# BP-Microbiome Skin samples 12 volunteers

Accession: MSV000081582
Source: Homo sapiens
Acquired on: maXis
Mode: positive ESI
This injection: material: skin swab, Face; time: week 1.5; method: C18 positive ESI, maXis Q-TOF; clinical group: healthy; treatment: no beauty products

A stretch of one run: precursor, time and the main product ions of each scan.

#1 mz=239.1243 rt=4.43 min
Ion m/z & RelativeIntensity \\
239.121 & 100.0 \\
195.131 & 10.8 \\
193.092 & 12.5 \\
172.097 & 10.4 \\
158.845 & 15.5 \\
121.105 & 12.9 \\
117.091 & 10.4 \\

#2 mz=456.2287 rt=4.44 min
Ion m/z & RelativeIntensity \\
422.306 & 21.6 \\
383.701 & 25.9 \\
383.199 & 19.3 \\
329.675 & 20.7 \\
243.147 & 20.7 \\
239.124 & 100.0 \\
227.101 & 20.3 \\
211.091 & 20.0 \\
185.135 & 23.6 \\
177.118 & 19.3 \\
155.092 & 19.3 \\
149.103 & 20.3 \\
146.093 & 17.7 \\
101.063 & 20.7 \\

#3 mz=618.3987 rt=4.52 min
Ion m/z & RelativeIntensity \\
443.268 & 37.0 \\
349.195 & 33.9 \\
335.217 & 34.4 \\
273.837 & 34.8 \\
208.125 & 33.9 \\
190.118 & 60.4 \\
177.112 & 74.5 \\
155.098 & 51.1 \\
142.066 & 33.9 \\
133.083 & 100.0 \\
124.081 & 60.4 \\
102.066 & 59.5 \\
89.057 & 57.3 \\
80.056 & 40.5 \\

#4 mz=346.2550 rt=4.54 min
Ion m/z & RelativeIntensity \\
311.221 & 100.0 \\
310.229 & 66.2 \\
293.205 & 59.1 \\
287.066 & 43.0 \\
284.156 & 41.6 \\
272.256 & 49.3 \\
271.229 & 52.8 \\
265.214 & 43.7 \\
214.151 & 39.4 \\
183.135 & 40.1 \\
161.141 & 50.0 \\
145.088 & 38.7 \\
127.110 & 38.7 \\
115.078 & 40.1 \\

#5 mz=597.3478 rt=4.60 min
Ion m/z & RelativeIntensity \\
595.350 & 41.3 \\
540.666 & 50.0 \\
528.362 & 38.1 \\
445.103 & 41.3 \\
394.185 & 43.8 \\
324.685 & 38.7 \\
277.832 & 44.4 \\
266.157 & 38.7 \\
248.079 & 43.1 \\
243.147 & 38.7 \\
235.149 & 48.8 \\
211.139 & 45.0 \\
177.108 & 100.0 \\
133.084 & 76.9 \\

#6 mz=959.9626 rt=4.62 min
Ion m/z & RelativeIntensity \\
957.546 & 68.4 \\
956.058 & 73.7 \\
805.095 & 65.8 \\
777.199 & 67.1 \\
694.058 & 63.2 \\
599.507 & 77.6 \\
588.982 & 69.8 \\
404.153 & 63.2 \\
394.007 & 60.5 \\
374.181 & 67.1 \\
341.110 & 84.2 \\
329.094 & 86.9 \\
220.179 & 100.0 \\
189.066 & 76.3 \\

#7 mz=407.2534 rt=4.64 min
Ion m/z & RelativeIntensity \\
407.248 & 100.0 \\
405.255 & 26.5 \\
369.150 & 36.7 \\
364.258 & 29.2 \\
350.072 & 23.8 \\
339.094 & 31.3 \\
329.120 & 28.6 \\
312.851 & 24.5 \\
270.848 & 23.1 \\
215.124 & 32.6 \\
147.119 & 27.2 \\
147.039 & 38.8 \\
139.049 & 41.5 \\
121.100 & 48.3 \\

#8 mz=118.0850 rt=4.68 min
Ion m/z & RelativeIntensity \\
118.086 & 100.0 \\
92.053 & 20.1 \\

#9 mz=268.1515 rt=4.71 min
Ion m/z & RelativeIntensity \\
268.155 & 100.0 \\
253.168 & 38.0 \\
252.195 & 52.1 \\
252.173 & 47.1 \\
251.209 & 38.0 \\
251.176 & 50.4 \\
250.931 & 34.7 \\
247.097 & 31.4 \\
247.054 & 47.9 \\
209.073 & 47.1 \\
206.900 & 33.1 \\
177.048 & 33.1 \\
95.097 & 47.1 \\
82.086 & 39.7 \\

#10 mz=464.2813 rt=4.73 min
Ion m/z & RelativeIntensity \\
461.256 & 58.1 \\
447.175 & 89.3 \\
432.316 & 54.4 \\
427.202 & 49.1 \\
376.732 & 66.1 \\
341.096 & 70.6 \\
327.172 & 56.2 \\
281.129 & 50.9 \\
239.141 & 47.3 \\
215.147 & 60.7 \\
193.079 & 78.6 \\
150.066 & 100.0 \\
149.056 & 49.1 \\
149.031 & 57.1 \\

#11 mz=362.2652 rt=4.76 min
Ion m/z & RelativeIntensity \\
362.268 & 29.0 \\
348.935 & 15.2 \\
343.115 & 15.2 \\
307.271 & 100.0 \\
262.213 & 86.2 \\
240.260 & 25.6 \\
240.231 & 68.8 \\
175.083 & 14.1 \\
168.076 & 29.3 \\
149.059 & 14.1 \\
136.079 & 15.5 \\
126.050 & 38.0 \\
109.105 & 15.2 \\
95.031 & 14.9 \\

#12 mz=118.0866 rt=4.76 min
Ion m/z & RelativeIntensity \\
118.085 & 100.0 \\
115.924 & 26.1 \\

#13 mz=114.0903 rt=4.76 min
Ion m/z & RelativeIntensity \\
114.210 & 9.6 \\
114.092 & 100.0 \\
113.965 & 16.8 \\

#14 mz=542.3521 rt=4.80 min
Ion m/z & RelativeIntensity \\
542.359 & 33.9 \\
526.325 & 18.4 \\
525.330 & 22.9 \\
510.615 & 20.6 \\
479.285 & 17.5 \\
471.357 & 17.5 \\
380.884 & 17.8 \\
335.243 & 18.9 \\
243.160 & 100.0 \\
241.115 & 21.2 \\
217.152 & 24.9 \\
199.131 & 19.8 \\
132.094 & 22.0 \\
102.069 & 22.6 \\

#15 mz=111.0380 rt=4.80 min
Ion m/z & RelativeIntensity \\
106.019 & 76.6 \\
98.956 & 31.2 \\
96.012 & 59.7 \\
88.024 & 100.0 \\
79.019 & 76.6 \\
78.996 & 59.7 \\

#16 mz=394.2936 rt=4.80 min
Ion m/z & RelativeIntensity \\
394.295 & 100.0 \\
377.323 & 48.1 \\
359.233 & 38.9 \\
359.207 & 38.2 \\
261.112 & 48.1 \\
255.070 & 38.2 \\
234.113 & 46.6 \\
230.143 & 48.1 \\
182.080 & 43.5 \\
159.111 & 38.9 \\
157.059 & 50.4 \\
124.953 & 49.6 \\
114.095 & 38.9 \\
104.070 & 90.8 \\

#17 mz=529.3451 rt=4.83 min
Ion m/z & RelativeIntensity \\
529.340 & 100.0 \\
495.288 & 29.3 \\
473.349 & 32.4 \\
440.038 & 23.4 \\
438.726 & 28.8 \\
417.284 & 23.9 \\
325.208 & 29.3 \\
307.195 & 24.8 \\
278.893 & 23.9 \\
239.150 & 23.0 \\
209.053 & 30.2 \\
199.116 & 29.3 \\
177.114 & 23.9 \\
107.084 & 27.9 \\

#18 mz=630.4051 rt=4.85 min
Ion m/z & RelativeIntensity \\
630.407 & 56.1 \\
628.391 & 15.2 \\
627.328 & 16.2 \\
613.391 & 24.3 \\
567.322 & 11.5 \\
271.110 & 13.4 \\
244.161 & 18.4 \\
243.159 & 100.0 \\
201.067 & 11.7 \\
197.127 & 12.1 \\
175.101 & 14.8 \\
161.078 & 12.5 \\
133.087 & 24.9 \\
97.102 & 11.3 \\

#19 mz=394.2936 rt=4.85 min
Ion m/z & RelativeIntensity \\
394.294 & 100.0 \\
357.171 & 16.9 \\
313.182 & 18.8 \\
275.213 & 20.4 \\
255.124 & 26.0 \\
214.144 & 15.1 \\
213.962 & 13.2 \\
201.147 & 15.7 \\
198.178 & 16.6 \\
121.098 & 15.4 \\
110.102 & 20.4 \\
107.084 & 15.1 \\
104.070 & 19.4 \\
90.976 & 14.7 \\

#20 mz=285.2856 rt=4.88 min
Ion m/z & RelativeIntensity \\
269.907 & 66.7 \\
249.133 & 37.8 \\
247.119 & 56.7 \\
241.238 & 73.4 \\
240.228 & 100.0 \\
221.143 & 42.2 \\
209.151 & 38.9 \\
183.172 & 44.4 \\
167.067 & 56.7 \\
163.067 & 35.6 \\
143.103 & 47.8 \\
103.076 & 53.3 \\
95.083 & 73.4 \\
95.050 & 43.3 \\

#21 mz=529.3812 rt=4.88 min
Ion m/z & RelativeIntensity \\
527.316 & 60.0 \\
527.264 & 57.8 \\
513.314 & 57.8 \\
491.803 & 60.0 \\
471.163 & 82.2 \\
463.261 & 66.6 \\
417.190 & 100.0 \\
285.049 & 55.5 \\
228.117 & 61.1 \\
217.140 & 54.4 \\
198.133 & 72.2 \\
177.111 & 68.9 \\
137.059 & 57.8 \\
107.085 & 65.5 \\

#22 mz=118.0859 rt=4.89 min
Ion m/z & RelativeIntensity \\
118.087 & 100.0 \\
90.934 & 20.2 \\

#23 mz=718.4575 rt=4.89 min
Ion m/z & RelativeIntensity \\
718.451 & 85.2 \\
610.412 & 37.9 \\
543.017 & 33.7 \\
470.162 & 34.3 \\
446.917 & 39.1 \\
268.924 & 35.5 \\
267.151 & 34.9 \\
244.159 & 45.6 \\
243.156 & 100.0 \\
215.217 & 37.9 \\
215.129 & 86.4 \\
146.089 & 37.9 \\
144.099 & 37.3 \\
131.071 & 40.2 \\

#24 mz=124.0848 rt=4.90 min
Ion m/z & RelativeIntensity \\
124.085 & 100.0 \\
107.070 & 46.9 \\
100.987 & 9.7 \\

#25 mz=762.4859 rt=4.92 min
Ion m/z & RelativeIntensity \\
709.378 & 46.6 \\
635.347 & 47.3 \\
565.036 & 42.7 \\
551.270 & 48.9 \\
469.206 & 45.0 \\
407.241 & 43.5 \\
387.242 & 41.2 \\
326.773 & 42.0 \\
323.096 & 40.5 \\
247.175 & 52.7 \\
243.157 & 100.0 \\
169.059 & 44.3 \\
146.026 & 50.4 \\
124.074 & 51.9 \\

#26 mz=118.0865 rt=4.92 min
Ion m/z & RelativeIntensity \\
118.086 & 100.0 \\
102.057 & 13.0 \\

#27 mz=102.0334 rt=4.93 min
Ion m/z & RelativeIntensity \\
99.532 & 100.0 \\
97.027 & 38.4 \\
90.529 & 51.2 \\
88.023 & 28.8 \\

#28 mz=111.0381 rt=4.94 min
Ion m/z & RelativeIntensity \\
99.533 & 54.1 \\
99.510 & 56.5 \\
98.509 & 100.0 \\
92.940 & 37.1 \\
90.525 & 8.1 \\
88.023 & 52.4 \\

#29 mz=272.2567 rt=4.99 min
Ion m/z & RelativeIntensity \\
272.255 & 100.0 \\
248.108 & 8.9 \\
247.079 & 17.8 \\
240.230 & 20.2 \\
237.191 & 19.0 \\
227.925 & 7.0 \\
149.052 & 15.9 \\
136.000 & 12.8 \\
123.075 & 17.4 \\
104.069 & 22.9 \\
101.027 & 12.8 \\
96.051 & 23.3 \\

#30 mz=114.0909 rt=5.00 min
Ion m/z & RelativeIntensity \\
114.089 & 100.0 \\
80.669 & 8.6 \\

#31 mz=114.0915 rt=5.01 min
Ion m/z & RelativeIntensity \\
114.089 & 100.0 \\
101.532 & 30.2 \\
84.347 & 34.6 \\

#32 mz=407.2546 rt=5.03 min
Ion m/z & RelativeIntensity \\
407.249 & 100.0 \\
405.722 & 21.8 \\
389.242 & 43.2 \\
382.251 & 25.9 \\
365.287 & 23.3 \\
321.979 & 22.2 \\
261.218 & 19.9 \\
255.038 & 25.6 \\
135.116 & 24.4 \\
127.111 & 22.2 \\
121.051 & 23.7 \\
111.041 & 21.4 \\
101.063 & 19.5 \\
97.031 & 18.4 \\

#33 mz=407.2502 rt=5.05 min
Ion m/z & RelativeIntensity \\
407.254 & 100.0 \\
405.274 & 17.2 \\
391.254 & 22.3 \\
389.257 & 21.4 \\
364.163 & 18.0 \\
326.906 & 16.6 \\
271.214 & 14.7 \\
249.142 & 16.1 \\
234.144 & 15.6 \\
233.183 & 17.4 \\
218.137 & 17.2 \\
143.067 & 17.7 \\
101.057 & 14.5 \\
97.067 & 14.7 \\

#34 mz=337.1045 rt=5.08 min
Ion m/z & RelativeIntensity \\
335.216 & 76.6 \\
319.298 & 70.3 \\
319.188 & 70.3 \\
299.189 & 59.4 \\
297.136 & 92.2 \\
282.092 & 89.1 \\
248.239 & 62.5 \\
230.927 & 85.9 \\
227.118 & 62.5 \\
225.038 & 96.9 \\
206.074 & 100.0 \\
195.111 & 75.0 \\
175.125 & 65.6 \\
124.036 & 96.9 \\

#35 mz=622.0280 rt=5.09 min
Ion m/z & RelativeIntensity \\
622.031 & 100.0 \\
619.413 & 49.1 \\
607.390 & 58.1 \\
516.205 & 53.6 \\
451.201 & 50.0 \\
418.250 & 50.0 \\
357.329 & 45.5 \\
337.960 & 57.1 \\
315.123 & 57.1 \\
277.086 & 47.3 \\
258.865 & 50.9 \\
219.148 & 47.3 \\
191.092 & 57.1 \\
181.054 & 46.4 \\

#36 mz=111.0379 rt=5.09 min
Ion m/z & RelativeIntensity \\
111.041 & 58.2 \\
98.511 & 100.0 \\
96.808 & 4.9 \\

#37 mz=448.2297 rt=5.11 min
Ion m/z & RelativeIntensity \\
388.894 & 18.1 \\
385.249 & 17.5 \\
312.957 & 18.1 \\
297.151 & 23.1 \\
297.129 & 22.2 \\
287.197 & 16.6 \\
281.162 & 17.2 \\
276.967 & 16.6 \\
246.139 & 19.7 \\
212.224 & 17.2 \\
210.141 & 22.5 \\
207.097 & 18.1 \\
151.077 & 19.7 \\
133.065 & 100.0 \\

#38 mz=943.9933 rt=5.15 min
Ion m/z & RelativeIntensity \\
943.997 & 100.0 \\
942.423 & 23.3 \\
910.449 & 20.1 \\
897.074 & 19.7 \\
895.550 & 19.7 \\
805.120 & 20.9 \\
617.313 & 19.7 \\
521.998 & 28.1 \\
517.290 & 19.3 \\
500.149 & 19.7 \\
425.122 & 21.3 \\
343.111 & 19.7 \\
191.070 & 23.3 \\
147.040 & 20.5 \\

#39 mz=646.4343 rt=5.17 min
Ion m/z & RelativeIntensity \\
643.996 & 56.3 \\
630.444 & 64.1 \\
629.399 & 74.8 \\
625.261 & 58.3 \\
585.255 & 60.2 \\
520.219 & 60.2 \\
493.772 & 64.1 \\
445.242 & 63.1 \\
311.180 & 58.3 \\
307.202 & 74.8 \\
271.912 & 58.3 \\
177.106 & 61.2 \\
171.133 & 100.0 \\
135.090 & 62.1 \\

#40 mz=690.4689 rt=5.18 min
Ion m/z & RelativeIntensity \\
690.472 & 100.0 \\
688.383 & 52.2 \\
585.399 & 35.2 \\
527.773 & 33.3 \\
515.298 & 44.7 \\
465.304 & 44.0 \\
430.256 & 32.1 \\
399.226 & 36.5 \\
392.206 & 33.3 \\
372.193 & 38.4 \\
227.128 & 79.2 \\
177.112 & 63.5 \\
171.136 & 96.2 \\
163.057 & 40.9 \\

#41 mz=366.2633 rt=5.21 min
Ion m/z & RelativeIntensity \\
366.262 & 33.1 \\
349.260 & 34.6 \\
348.252 & 100.0 \\
347.310 & 39.2 \\
329.170 & 36.2 \\
319.177 & 35.4 \\
284.160 & 35.4 \\
275.197 & 40.0 \\
207.126 & 41.5 \\
184.108 & 27.7 \\
183.095 & 36.2 \\
177.180 & 49.2 \\
171.133 & 45.4 \\
131.065 & 33.8 \\

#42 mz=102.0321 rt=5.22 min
Ion m/z & RelativeIntensity \\
97.031 & 54.1 \\
88.024 & 100.0 \\

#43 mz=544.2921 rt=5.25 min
Ion m/z & RelativeIntensity \\
509.999 & 73.0 \\
507.490 & 62.9 \\
498.471 & 60.6 \\
412.166 & 60.6 \\
374.863 & 78.6 \\
359.218 & 58.4 \\
357.186 & 68.5 \\
313.203 & 73.0 \\
303.211 & 73.0 \\
288.948 & 57.3 \\
275.134 & 100.0 \\
273.199 & 67.4 \\
207.143 & 71.9 \\
145.103 & 60.6 \\

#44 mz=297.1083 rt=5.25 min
Ion m/z & RelativeIntensity \\
297.108 & 57.1 \\
295.186 & 66.2 \\
281.191 & 62.4 \\
277.126 & 79.2 \\
274.976 & 68.8 \\
263.198 & 79.2 \\
243.206 & 67.5 \\
237.137 & 67.5 \\
233.220 & 74.0 \\
165.125 & 62.4 \\
149.093 & 100.0 \\
142.933 & 70.1 \\
121.100 & 58.4 \\
116.080 & 72.7 \\

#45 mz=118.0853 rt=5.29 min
Ion m/z & RelativeIntensity \\
118.085 & 100.0 \\
99.025 & 22.3 \\

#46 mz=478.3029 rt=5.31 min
Ion m/z & RelativeIntensity \\
443.266 & 100.0 \\
430.248 & 25.7 \\
411.230 & 26.2 \\
316.056 & 27.2 \\
308.143 & 31.1 \\
273.165 & 45.6 \\
246.142 & 25.7 \\
245.138 & 78.2 \\
189.104 & 28.1 \\
177.114 & 24.8 \\
171.099 & 48.0 \\
168.109 & 27.2 \\
155.099 & 30.6 \\
125.101 & 29.6 \\

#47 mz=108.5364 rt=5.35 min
Ion m/z & RelativeIntensity \\
100.027 & 29.8 \\
98.644 & 24.6 \\
98.623 & 17.4 \\
98.510 & 100.0 \\
98.023 & 25.1 \\
97.516 & 24.6 \\

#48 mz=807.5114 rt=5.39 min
Ion m/z & RelativeIntensity \\
455.273 & 16.8 \\
394.314 & 24.0 \\
393.357 & 17.1 \\
393.306 & 100.0 \\
375.202 & 15.3 \\
336.311 & 17.1 \\
325.208 & 15.0 \\
291.240 & 19.5 \\
290.241 & 16.2 \\
289.182 & 16.8 \\
268.266 & 31.2 \\
126.055 & 27.6 \\
120.079 & 21.0 \\
106.959 & 15.6 \\

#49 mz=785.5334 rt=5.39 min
Ion m/z & RelativeIntensity \\
440.231 & 28.1 \\
439.209 & 31.8 \\
438.206 & 29.2 \\
437.182 & 74.0 \\
415.248 & 29.7 \\
393.313 & 33.3 \\
371.326 & 52.6 \\
303.167 & 29.2 \\
303.122 & 29.7 \\
268.264 & 100.0 \\
243.151 & 34.9 \\
235.161 & 27.6 \\
147.909 & 33.9 \\
119.083 & 27.1 \\

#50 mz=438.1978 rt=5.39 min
Ion m/z & RelativeIntensity \\
438.194 & 100.0 \\
435.269 & 53.7 \\
419.345 & 51.6 \\
419.248 & 58.9 \\
351.159 & 66.3 \\
307.157 & 42.1 \\
303.136 & 44.2 \\
268.257 & 57.9 \\
250.185 & 50.5 \\
239.147 & 55.8 \\
215.127 & 40.0 \\
166.946 & 60.0 \\
103.998 & 44.2 \\
80.944 & 49.4 \\

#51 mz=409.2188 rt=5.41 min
Ion m/z & RelativeIntensity \\
409.215 & 100.0 \\
393.246 & 30.2 \\
389.177 & 25.6 \\
371.169 & 30.2 \\
292.161 & 45.6 \\
270.976 & 28.7 \\
253.934 & 25.6 \\
247.147 & 37.9 \\
224.136 & 29.7 \\
206.983 & 29.7 \\
159.111 & 32.8 \\
154.155 & 33.8 \\
122.100 & 33.3 \\
109.070 & 39.5 \\

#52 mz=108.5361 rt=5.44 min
Ion m/z & RelativeIntensity \\
105.196 & 7.3 \\
98.616 & 12.4 \\
98.512 & 100.0 \\
94.589 & 23.2 \\

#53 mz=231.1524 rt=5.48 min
Ion m/z & RelativeIntensity \\
199.529 & 100.0 \\
93.070 & 29.3 \\

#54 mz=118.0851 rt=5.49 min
Ion m/z & RelativeIntensity \\
118.088 & 100.0 \\
114.965 & 12.6 \\
82.012 & 4.7 \\

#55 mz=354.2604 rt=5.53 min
Ion m/z & RelativeIntensity \\
354.265 & 100.0 \\
334.920 & 45.4 \\
321.209 & 50.9 \\
315.064 & 56.5 \\
315.001 & 50.9 \\
261.858 & 43.5 \\
255.124 & 38.9 \\
238.168 & 41.7 \\
231.145 & 49.1 \\
173.147 & 50.9 \\
142.939 & 39.8 \\
133.097 & 49.1 \\
123.113 & 60.2 \\
95.085 & 57.4 \\

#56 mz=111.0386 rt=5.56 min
Ion m/z & RelativeIntensity \\
106.130 & 7.4 \\
88.025 & 100.0 \\
80.015 & 81.5 \\
74.972 & 48.1 \\

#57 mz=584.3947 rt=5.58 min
Ion m/z & RelativeIntensity \\
447.098 & 12.6 \\
433.235 & 16.7 \\
425.237 & 16.2 \\
333.132 & 13.9 \\
311.226 & 15.7 \\
301.210 & 13.9 \\
285.198 & 17.4 \\
284.192 & 100.0 \\
282.855 & 15.4 \\
271.113 & 14.9 \\
261.958 & 13.9 \\
261.180 & 14.9 \\
227.182 & 16.2 \\
155.831 & 14.9 \\

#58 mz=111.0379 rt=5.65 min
Ion m/z & RelativeIntensity \\
111.041 & 57.8 \\
97.024 & 87.9 \\
88.023 & 100.0 \\

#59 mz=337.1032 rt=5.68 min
Ion m/z & RelativeIntensity \\
337.101 & 100.0 \\
335.214 & 53.1 \\
330.398 & 47.5 \\
321.187 & 36.9 \\
320.244 & 26.9 \\
315.191 & 32.5 \\
281.115 & 41.3 \\
280.892 & 29.4 \\
265.133 & 27.5 \\
258.853 & 40.6 \\
202.110 & 25.6 \\
191.111 & 36.3 \\
161.131 & 25.0 \\
155.105 & 35.0 \\

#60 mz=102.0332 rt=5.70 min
Ion m/z & RelativeIntensity \\
100.526 & 41.2 \\
99.528 & 79.0 \\
97.284 & 15.1 \\
97.031 & 51.3 \\
90.522 & 63.9 \\
88.024 & 100.0 \\

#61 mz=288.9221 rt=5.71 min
Ion m/z & RelativeIntensity \\
271.231 & 81.4 \\
270.214 & 62.8 \\
256.132 & 85.7 \\
253.219 & 84.3 \\
245.996 & 70.0 \\
217.211 & 80.0 \\
202.877 & 90.0 \\
158.015 & 71.4 \\
154.094 & 67.1 \\
151.105 & 97.1 \\
147.114 & 78.6 \\
141.988 & 100.0 \\
135.081 & 78.6 \\
99.083 & 90.0 \\

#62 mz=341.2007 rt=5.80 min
Ion m/z & RelativeIntensity \\
305.216 & 44.7 \\
295.237 & 43.0 \\
263.275 & 43.0 \\
262.267 & 46.5 \\
251.113 & 50.0 \\
240.227 & 39.5 \\
205.040 & 43.8 \\
183.181 & 40.4 \\
163.075 & 52.6 \\
158.963 & 39.5 \\
107.072 & 100.0 \\
99.110 & 50.0 \\
90.974 & 38.6 \\
85.101 & 40.4 \\

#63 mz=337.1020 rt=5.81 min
Ion m/z & RelativeIntensity \\
337.105 & 100.0 \\
335.215 & 23.2 \\
321.312 & 27.6 \\
319.277 & 41.1 \\
305.091 & 3.2 \\
279.179 & 36.8 \\
246.975 & 26.0 \\
199.170 & 28.6 \\
193.123 & 23.8 \\
159.121 & 28.1 \\
99.081 & 31.9 \\
80.946 & 26.5 \\

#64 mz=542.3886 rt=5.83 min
Ion m/z & RelativeIntensity \\
525.337 & 20.2 \\
505.297 & 22.0 \\
331.230 & 22.7 \\
308.186 & 19.9 \\
227.161 & 20.2 \\
213.038 & 27.4 \\
201.167 & 19.9 \\
200.179 & 20.2 \\
199.169 & 100.0 \\
184.119 & 23.1 \\
172.042 & 20.6 \\
169.147 & 21.3 \\
95.048 & 21.7 \\
89.060 & 24.5 \\

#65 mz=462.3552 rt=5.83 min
Ion m/z & RelativeIntensity \\
462.355 & 73.7 \\
460.356 & 75.0 \\
440.160 & 69.7 \\
437.175 & 67.1 \\
419.138 & 59.2 \\
367.780 & 65.8 \\
367.279 & 100.0 \\
355.254 & 67.1 \\
289.067 & 59.2 \\
261.106 & 71.0 \\
183.098 & 57.9 \\
161.098 & 64.5 \\
105.073 & 60.5 \\
104.072 & 96.0 \\

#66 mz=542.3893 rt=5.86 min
Ion m/z & RelativeIntensity \\
539.373 & 58.5 \\
464.310 & 45.8 \\
440.173 & 48.3 \\
396.906 & 50.8 \\
367.220 & 53.4 \\
335.280 & 64.4 \\
261.158 & 55.9 \\
257.144 & 53.4 \\
207.140 & 56.8 \\
199.166 & 53.4 \\
153.121 & 52.5 \\
146.984 & 46.6 \\
133.083 & 46.6 \\
104.108 & 100.0 \\

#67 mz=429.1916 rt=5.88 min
Ion m/z & RelativeIntensity \\
429.187 & 100.0 \\
427.291 & 16.6 \\
395.362 & 16.0 \\
391.168 & 17.3 \\
387.187 & 19.2 \\
358.665 & 24.4 \\
273.242 & 24.1 \\
267.245 & 18.6 \\
261.160 & 21.8 \\
243.132 & 23.4 \\
235.133 & 17.6 \\
226.945 & 19.2 \\
196.057 & 17.9 \\
129.086 & 18.9 \\

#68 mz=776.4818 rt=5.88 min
Ion m/z & RelativeIntensity \\
650.190 & 48.2 \\
642.367 & 52.7 \\
594.302 & 53.6 \\
525.128 & 52.7 \\
503.190 & 52.7 \\
429.205 & 53.6 \\
429.176 & 58.2 \\
407.201 & 54.5 \\
383.223 & 59.1 \\
325.277 & 52.7 \\
325.198 & 50.0 \\
227.128 & 50.0 \\
214.923 & 65.5 \\
133.087 & 100.0 \\

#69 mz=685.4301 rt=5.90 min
Ion m/z & RelativeIntensity \\
685.420 & 100.0 \\
683.395 & 28.9 \\
682.527 & 27.5 \\
438.264 & 33.0 \\
413.271 & 25.2 \\
371.173 & 26.6 \\
358.871 & 25.7 \\
270.262 & 29.8 \\
253.874 & 26.1 \\
199.128 & 37.2 \\
175.098 & 27.1 \\
161.023 & 27.5 \\
141.091 & 25.7 \\
133.085 & 26.6 \\

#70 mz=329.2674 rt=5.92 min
Ion m/z & RelativeIntensity \\
327.272 & 35.5 \\
311.703 & 17.4 \\
295.220 & 29.8 \\
275.151 & 28.9 \\
249.252 & 27.3 \\
233.821 & 18.2 \\
226.876 & 55.4 \\
186.131 & 31.4 \\
163.115 & 47.1 \\
161.010 & 52.9 \\
149.058 & 100.0 \\

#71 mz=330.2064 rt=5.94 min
Ion m/z & RelativeIntensity \\
314.168 & 39.6 \\
313.174 & 53.5 \\
279.233 & 63.8 \\
275.197 & 45.7 \\
249.267 & 43.1 \\
248.257 & 81.9 \\
239.230 & 52.6 \\
175.088 & 43.1 \\
163.151 & 53.5 \\
159.003 & 46.6 \\
149.062 & 100.0 \\
127.144 & 41.4 \\
113.135 & 56.9 \\
105.030 & 48.3 \\

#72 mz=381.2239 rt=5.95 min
Ion m/z & RelativeIntensity \\
381.227 & 100.0 \\
365.146 & 29.2 \\
351.945 & 40.0 \\
326.155 & 40.8 \\
319.248 & 31.5 \\
247.163 & 49.2 \\
233.077 & 32.3 \\
221.190 & 23.1 \\
215.051 & 36.9 \\
201.186 & 44.6 \\
174.103 & 36.2 \\
159.113 & 38.5 \\
115.078 & 35.4 \\
114.088 & 32.3 \\

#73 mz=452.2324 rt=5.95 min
Ion m/z & RelativeIntensity \\
405.149 & 11.4 \\
404.449 & 9.4 \\
373.293 & 14.3 \\
372.279 & 31.5 \\
371.342 & 11.6 \\
371.274 & 100.0 \\
346.233 & 9.0 \\
328.031 & 10.2 \\
285.804 & 11.4 \\
269.185 & 9.6 \\
263.772 & 14.7 \\
168.040 & 11.6 \\
141.129 & 9.2 \\
95.079 & 9.4 \\

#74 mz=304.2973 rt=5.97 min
Ion m/z & RelativeIntensity \\
304.296 & 100.0 \\
294.684 & 27.2 \\
291.845 & 33.5 \\
287.234 & 37.6 \\
287.184 & 37.0 \\
265.179 & 41.0 \\
250.235 & 33.0 \\
212.239 & 36.4 \\
200.187 & 38.7 \\
169.103 & 26.0 \\
113.063 & 26.6 \\
111.110 & 35.3 \\
91.052 & 27.7 \\
81.054 & 35.8 \\

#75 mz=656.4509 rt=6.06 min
Ion m/z & RelativeIntensity \\
656.459 & 34.6 \\
652.559 & 30.8 \\
640.448 & 24.2 \\
557.359 & 25.4 \\
549.778 & 26.5 \\
386.233 & 28.1 \\
349.210 & 23.8 \\
276.161 & 27.3 \\
239.177 & 26.1 \\
226.187 & 35.8 \\
225.181 & 100.0 \\
199.119 & 24.2 \\
178.118 & 23.1 \\
133.081 & 58.4 \\

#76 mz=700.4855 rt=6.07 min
Ion m/z & RelativeIntensity \\
700.485 & 63.5 \\
686.887 & 50.0 \\
685.101 & 41.9 \\
598.238 & 45.9 \\
501.340 & 43.9 \\
421.285 & 38.5 \\
396.291 & 39.2 \\
369.184 & 39.2 \\
283.169 & 38.5 \\
269.205 & 41.9 \\
225.186 & 100.0 \\
183.214 & 43.9 \\
177.111 & 45.9 \\
135.039 & 50.7 \\

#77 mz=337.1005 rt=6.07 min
Ion m/z & RelativeIntensity \\
321.305 & 90.2 \\
319.081 & 68.8 \\
278.890 & 68.8 \\
270.969 & 93.5 \\
235.088 & 98.3 \\
230.909 & 32.8 \\
163.001 & 44.3 \\
160.942 & 100.0 \\
135.005 & 73.8 \\

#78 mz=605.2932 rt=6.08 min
Ion m/z & RelativeIntensity \\
605.301 & 100.0 \\
586.106 & 12.8 \\
485.347 & 17.0 \\
457.307 & 10.3 \\
439.259 & 8.8 \\
423.135 & 9.0 \\
413.503 & 10.0 \\
339.164 & 8.8 \\
274.169 & 9.8 \\
243.132 & 12.0 \\
221.151 & 14.8 \\
214.186 & 9.7 \\
172.120 & 9.3 \\
133.083 & 9.8 \\

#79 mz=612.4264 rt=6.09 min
Ion m/z & RelativeIntensity \\
612.425 & 65.1 \\
579.459 & 52.6 \\
545.080 & 45.4 \\
477.119 & 38.8 \\
437.236 & 43.4 \\
383.748 & 48.7 \\
355.217 & 44.7 \\
265.247 & 36.8 \\
228.198 & 42.1 \\
225.185 & 89.5 \\
219.119 & 38.8 \\
193.117 & 37.5 \\
133.087 & 100.0 \\
90.063 & 36.8 \\

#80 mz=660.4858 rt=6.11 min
Ion m/z & RelativeIntensity \\
660.488 & 91.0 \\
655.594 & 65.5 \\
655.182 & 37.9 \\
643.457 & 100.0 \\
595.388 & 39.3 \\
566.876 & 37.2 \\
412.158 & 37.9 \\
317.687 & 48.3 \\
279.980 & 43.5 \\
241.131 & 39.3 \\
183.176 & 45.5 \\
178.108 & 44.1 \\
175.117 & 42.7 \\
133.087 & 82.8 \\

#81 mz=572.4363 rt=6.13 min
Ion m/z & RelativeIntensity \\
572.441 & 100.0 \\
556.420 & 49.2 \\
435.264 & 54.1 \\
313.281 & 46.0 \\
308.199 & 53.2 \\
231.148 & 50.8 \\
177.114 & 54.1 \\
155.092 & 51.6 \\
149.100 & 46.8 \\
146.113 & 47.6 \\
133.085 & 81.4 \\
132.975 & 61.3 \\
127.106 & 50.8 \\
83.051 & 46.0 \\

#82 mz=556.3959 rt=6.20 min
Ion m/z & RelativeIntensity \\
540.368 & 42.0 \\
539.386 & 41.3 \\
431.267 & 52.4 \\
307.216 & 44.1 \\
299.244 & 39.2 \\
287.036 & 41.3 \\
229.167 & 42.7 \\
227.199 & 100.0 \\
206.128 & 43.4 \\
201.116 & 43.4 \\
121.103 & 45.5 \\
109.062 & 49.7 \\
93.064 & 39.9 \\
89.064 & 41.3 \\

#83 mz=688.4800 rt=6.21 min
Ion m/z & RelativeIntensity \\
637.393 & 32.7 \\
485.388 & 31.2 \\
443.256 & 38.1 \\
376.817 & 32.2 \\
373.198 & 31.2 \\
339.266 & 34.6 \\
281.241 & 100.0 \\
279.192 & 35.6 \\
227.198 & 65.3 \\
199.122 & 37.6 \\
185.127 & 36.6 \\
165.156 & 38.6 \\
135.095 & 36.6 \\
127.075 & 46.0 \\

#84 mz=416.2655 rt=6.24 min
Ion m/z & RelativeIntensity \\
360.678 & 4.1 \\
337.320 & 5.6 \\
336.310 & 18.7 \\
320.285 & 19.0 \\
319.283 & 100.0 \\
254.229 & 4.3 \\
237.223 & 4.2 \\
220.145 & 4.9 \\
207.787 & 4.4 \\
151.118 & 4.0 \\
151.094 & 22.5 \\
133.084 & 7.9 \\
89.062 & 4.4 \\

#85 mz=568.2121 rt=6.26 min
Ion m/z & RelativeIntensity \\
565.575 & 39.2 \\
487.359 & 100.0 \\
466.175 & 50.0 \\
426.229 & 45.4 \\
416.346 & 36.2 \\
412.271 & 37.7 \\
402.170 & 59.2 \\
295.234 & 48.5 \\
253.206 & 37.7 \\
227.203 & 45.4 \\
177.106 & 42.3 \\
161.060 & 39.2 \\
149.059 & 44.6 \\
118.090 & 42.3 \\

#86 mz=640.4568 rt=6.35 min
Ion m/z & RelativeIntensity \\
637.468 & 45.1 \\
621.409 & 43.7 \\
365.144 & 39.4 \\
329.252 & 65.5 \\
313.223 & 57.8 \\
312.220 & 100.0 \\
295.186 & 42.3 \\
285.236 & 39.4 \\
274.953 & 42.3 \\
200.128 & 42.3 \\
192.135 & 47.2 \\
179.101 & 62.0 \\
177.110 & 51.4 \\
161.118 & 41.6 \\

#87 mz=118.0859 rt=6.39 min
Ion m/z & RelativeIntensity \\
118.088 & 100.0 \\
107.518 & 37.5 \\
76.059 & 2.8 \\

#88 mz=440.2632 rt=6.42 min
Ion m/z & RelativeIntensity \\
438.239 & 50.8 \\
403.167 & 45.2 \\
381.132 & 41.3 \\
324.319 & 38.9 \\
313.115 & 48.4 \\
277.004 & 58.0 \\
227.201 & 69.0 \\
198.988 & 100.0 \\
194.121 & 39.7 \\
151.093 & 46.0 \\
133.085 & 43.7 \\
125.101 & 51.6 \\
113.131 & 78.6 \\
101.021 & 46.0 \\

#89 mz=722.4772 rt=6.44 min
Ion m/z & RelativeIntensity \\
722.474 & 90.4 \\
719.510 & 59.6 \\
714.493 & 48.1 \\
713.963 & 57.7 \\
683.463 & 41.0 \\
476.303 & 42.3 \\
411.291 & 43.6 \\
248.211 & 57.7 \\
247.203 & 64.8 \\
134.087 & 44.2 \\
133.085 & 100.0 \\
97.106 & 44.2 \\
87.045 & 41.0 \\
76.073 & 39.1 \\

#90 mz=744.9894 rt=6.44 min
Ion m/z & RelativeIntensity \\
744.993 & 92.0 \\
737.987 & 100.0 \\
649.447 & 77.9 \\
609.273 & 57.5 \\
337.109 & 50.4 \\
320.172 & 68.1 \\
273.225 & 50.4 \\
231.145 & 54.0 \\
175.033 & 60.2 \\
166.087 & 55.8 \\
165.090 & 52.2 \\
133.089 & 57.5 \\
107.086 & 66.4 \\
89.062 & 64.6 \\

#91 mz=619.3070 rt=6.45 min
Ion m/z & RelativeIntensity \\
619.308 & 100.0 \\
617.377 & 6.3 \\
617.302 & 6.1 \\
500.355 & 8.2 \\
499.359 & 18.7 \\
364.907 & 8.6 \\
343.228 & 5.8 \\
317.879 & 6.2 \\
306.199 & 6.4 \\
275.207 & 6.2 \\
199.100 & 7.2 \\
193.203 & 8.3 \\
133.089 & 6.2 \\
101.057 & 6.6 \\
